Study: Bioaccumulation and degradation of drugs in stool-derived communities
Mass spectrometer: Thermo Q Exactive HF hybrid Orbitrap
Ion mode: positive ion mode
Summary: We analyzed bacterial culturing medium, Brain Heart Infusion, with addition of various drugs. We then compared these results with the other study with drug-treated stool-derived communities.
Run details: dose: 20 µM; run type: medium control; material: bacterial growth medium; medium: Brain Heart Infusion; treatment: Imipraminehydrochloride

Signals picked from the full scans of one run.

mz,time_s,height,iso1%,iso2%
172.0969,83,7.0e5,-,-
257.1134,83,6.6e5,-,-
363.0753,83,3.6e5,-,-
371.2290,83,3.3e5,-,-
250.0590,83,6.1e5,-,-
273.1599,83,4.5e5,-,-
414.2432,83,3.7e5,-,-
203.1028,83,3.3e5,-,-
253.1912,84,4.0e5,-,-
453.2710,84,3.8e5,-,-
316.1294,84,1.5e6,-,-
492.1181,84,8.5e5,29,-
127.0615,84,6.8e5,-,-
263.1505,84,4.8e5,-,-
254.1026,84,3.8e5,-,-
435.2217,85,1.8e6,24,-
246.1126,85,1.3e6,-,-
142.0976,85,8.5e5,-,-
136.0952,85,6.7e5,-,-
445.1810,85,4.5e5,-,-
128.0820,85,2.8e6,-,-
413.2397,85,2.0e6,-,-
193.1337,85,9.3e5,-,-
299.0327,86,4.7e5,-,-
248.1028,87,1.2e6,14,-
110.0352,87,1.0e6,-,-
430.2669,87,5.9e5,-,-
390.2024,87,4.7e5,-,-
213.1003,87,8.3e5,-,-
127.0616,87,7.7e5,-,-
111.0556,87,1.6e6,-,-
313.1379,87,3.8e5,-,-
128.0455,87,3.5e5,-,-
218.1025,88,4.1e6,12,-
206.0459,88,1.6e6,-,-
215.1025,88,1.6e6,12,13
312.0279,88,1.0e6,-,-
307.1501,88,6.2e5,-,-
384.3474,88,5.7e5,30,-
240.0843,88,5.6e5,-,-
417.1419,88,4.0e5,-,-
353.0546,88,3.6e5,-,-
125.0711,88,4.4e6,-,-
86.0969,88,3.4e6,-,-
200.0919,88,1.4e6,-,-
225.1599,88,1.3e6,-,-
222.0199,88,7.9e5,-,-
158.1540,88,6.0e5,-,-
222.0874,88,5.2e5,-,-
312.1344,89,2.0e6,-,-
572.3083,89,7.0e5,38,-
186.0762,89,6.4e5,-,-
395.1598,89,6.3e5,-,-
177.1024,89,3.4e5,-,-
454.2303,89,3.4e5,-,-
127.0392,90,1.1e6,-,-
565.5668,90,3.4e5,-,-
178.0976,91,1.3e6,15,-
267.0775,91,1.0e6,-,-
218.0848,91,8.3e5,-,-
267.1453,91,2.7e6,-,-
118.1229,91,1.5e6,-,-
142.1228,91,1.1e6,-,-
171.1493,91,8.1e5,-,-
150.0915,91,7.9e5,-,-
89.1159,91,7.1e5,-,-
89.0601,91,4.4e5,-,-
558.2926,91,4.2e5,-,-
61.2732,91,3.5e5,-,-
151.1231,91,3.3e5,-,-
105.0702,92,2.2e6,-,-
181.0609,92,1.1e6,-,-
198.0874,92,6.2e5,-,-
154.0500,92,4.2e5,-,-
134.0966,92,4.0e5,-,-
450.1342,92,3.5e5,-,-
104.1073,92,4.1e6,7,-
154.0864,92,2.8e6,-,-
186.0597,92,1.4e6,-,-
287.1636,92,6.2e5,-,-
183.0765,92,5.5e5,-,-
130.0864,92,3.5e6,6,-
290.1535,92,2.0e6,14,-
185.0673,92,1.6e6,16,-
229.1225,92,9.9e5,-,-
332.2003,92,9.2e5,16,-
426.1905,92,8.5e5,18,-
433.1753,92,4.6e5,-,-
149.0234,92,3.2e5,-,-
191.0486,93,3.0e6,6,-
181.0972,93,1.3e6,11,-
281.1651,93,4.6e5,-,-
224.9958,93,3.8e5,-,-
202.1803,93,3.6e5,-,-
230.0483,93,1.1e6,-,-
305.1532,93,5.3e5,-,-
154.0976,94,1.6e6,9,-
366.1850,94,6.5e5,25,-
273.1236,94,4.2e5,-,-
71.0861,94,3.6e5,-,-
121.0763,94,1.8e6,8,-
130.1228,94,7.9e5,-,-
145.0761,94,1.5e6,-,-
98.0968,95,1.3e6,-,-
101.1077,95,1.1e6,-,-
138.0915,95,8.5e5,-,-
94.0655,95,4.4e6,6,-
319.1185,95,3.6e6,10,-
86.0969,95,3.3e6,-,-
237.1599,95,1.4e6,-,-
380.1500,95,1.1e6,-,-
225.1234,95,9.2e5,-,-
144.1020,95,8.3e5,-,-
623.3403,95,7.3e5,-,-
361.1733,95,5.5e5,-,-
248.1129,95,5.1e5,-,-
215.9955,95,4.3e5,-,-
417.0958,96,7.2e5,-,-
373.2449,96,6.3e5,-,-
185.0922,96,5.9e5,-,-
449.2760,96,3.2e5,-,-
148.0969,96,3.1e6,-,-
211.1079,96,2.0e6,-,-
463.2415,96,1.7e6,32,-
570.3137,96,1.4e6,34,-
209.1286,96,9.1e5,-,-
271.1662,96,8.2e5,-,-
259.1441,96,6.9e5,23,-
239.1755,96,6.1e5,-,-
439.2555,96,6.0e5,-,-
88.0761,96,6.0e5,-,-
204.0868,96,4.9e5,-,-
136.0511,96,4.8e5,-,-
350.1692,96,4.5e5,-,-
250.1287,96,4.3e5,-,-
379.1066,96,4.2e5,-,-
236.1647,96,4.2e5,-,-
345.2134,96,3.9e5,-,-
192.1496,96,3.8e5,-,-
136.0550,96,1.9e6,-,-
136.0895,96,1.5e6,-,-
257.1285,96,8.2e5,-,-
592.2952,96,3.8e5,-,-
141.1024,97,2.2e6,-,-
338.0799,97,1.1e6,-,-
287.0697,97,5.4e5,-,-
288.1918,97,5.3e5,-,-
140.0819,97,1.9e6,-,-
195.1494,97,1.4e6,17,-
315.1454,97,1.3e6,35,-
107.0706,97,9.0e5,-,-
343.0589,97,8.2e5,-,-
374.1745,97,6.6e5,-,-
136.5074,97,6.3e5,-,-
135.6185,97,6.1e5,-,-
60.7829,97,5.9e5,-,-
228.1344,97,5.9e5,-,-
60.7839,97,4.1e5,-,-
119.0354,98,1.0e6,-,-
284.1607,98,9.9e5,-,-
539.1803,98,7.4e5,-,-
376.1870,98,6.0e5,-,-
384.0855,98,5.7e5,-,-
781.3055,98,3.7e5,-,-
165.1024,98,1.4e6,-,-
197.1286,98,1.2e6,-,-
277.0133,98,1.1e6,-,-
171.1128,98,8.6e5,-,-
235.9867,98,7.5e5,-,-
360.2131,98,6.9e5,-,-
275.1603,98,6.3e5,-,-
188.1646,98,4.9e5,-,-
117.0661,98,4.4e5,-,-
315.1707,98,3.7e5,-,-
244.1310,98,3.2e5,-,-
222.1126,98,4.5e6,15,-
195.1130,98,2.6e6,11,-
507.2431,98,1.4e6,21,-
227.1503,98,1.3e6,-,-
115.0868,98,9.0e5,-,-
155.1180,98,7.6e5,-,-
116.1072,98,6.1e5,-,-
364.2232,98,5.9e5,-,-
103.0546,98,5.5e5,-,-
98.0716,98,4.5e5,-,-
353.2225,98,4.2e5,-,-
536.3082,98,4.1e5,50,-
96.0448,98,3.9e5,-,-
328.9156,98,3.7e5,-,-
244.1182,98,3.6e5,-,-
293.1471,98,3.5e5,-,-
383.1676,98,3.5e5,-,-
327.1705,98,3.5e5,-,-
146.0965,98,3.5e5,-,-
126.0662,98,3.2e5,-,-
538.3235,98,3.2e5,-,-
354.1345,99,3.3e6,13,-
211.1442,99,1.1e6,-,-
212.1282,99,1.0e6,-,-
428.2147,99,9.5e5,-,-
